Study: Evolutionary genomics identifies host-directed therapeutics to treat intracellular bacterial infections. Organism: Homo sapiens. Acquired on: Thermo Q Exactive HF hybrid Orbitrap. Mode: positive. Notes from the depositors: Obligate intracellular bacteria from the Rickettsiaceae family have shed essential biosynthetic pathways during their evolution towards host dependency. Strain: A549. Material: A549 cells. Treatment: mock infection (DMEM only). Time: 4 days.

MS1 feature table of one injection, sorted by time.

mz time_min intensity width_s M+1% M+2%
818.6053 5.55 9.5e6 7 - -
584.5112 5.55 3.6e6 4 - -
1561.1406 5.55 2.4e6 7 - -
826.6520 5.55 2.1e6 3 - -
1194.8176 5.55 1.7e6 2 77 -
735.6963 5.56 3.8e6 4 - -
484.2819 5.56 3.0e6 6 - -
361.2732 5.56 2.4e6 5 - -
835.6888 5.56 2.4e6 3 - -
821.6728 5.56 2.0e6 2 - -
734.9168 5.56 3.6e6 4 - -
733.4246 5.56 3.0e6 3 - -
735.2051 5.56 2.3e6 3 - -
1526.1453 5.56 2.2e6 3 - -
605.5500 5.57 5.4e6 15 - -
865.5810 5.57 3.8e6 4 - -
816.5672 5.57 2.9e6 5 - -
718.5401 5.57 2.5e6 3 64 -
762.5469 5.57 1.7e6 2 - -
609.5230 5.57 1.5e6 3 - -
1424.0472 5.58 2.4e6 4 - -
1533.1757 5.58 2.5e6 5 - -
1488.1102 5.58 2.5e6 2 - -
744.5483 5.58 2.4e6 2 - -
1500.0822 5.58 2.3e6 3 106 -
903.5944 5.58 1.8e6 3 - -
730.5383 5.59 7.3e6 5 42 -
894.6078 5.59 3.6e6 3 - -
676.5237 5.59 2.9e6 3 - -
643.5653 5.59 2.2e6 3 - -
1477.1020 5.59 1.7e6 3 - -
866.5843 5.59 1.6e6 5 - -
373.5298 5.59 1.6e6 2 - -
847.6893 5.60 3.2e6 7 - -
1467.1554 5.60 2.9e6 3 - -
782.6050 5.61 7.3e6 5 44 -
782.5673 5.61 3.6e6 6 - -
1558.1823 5.61 2.3e6 3 - -
780.5546 5.61 2.0e6 3 - -
759.3742 5.61 5.9e6 2 - -
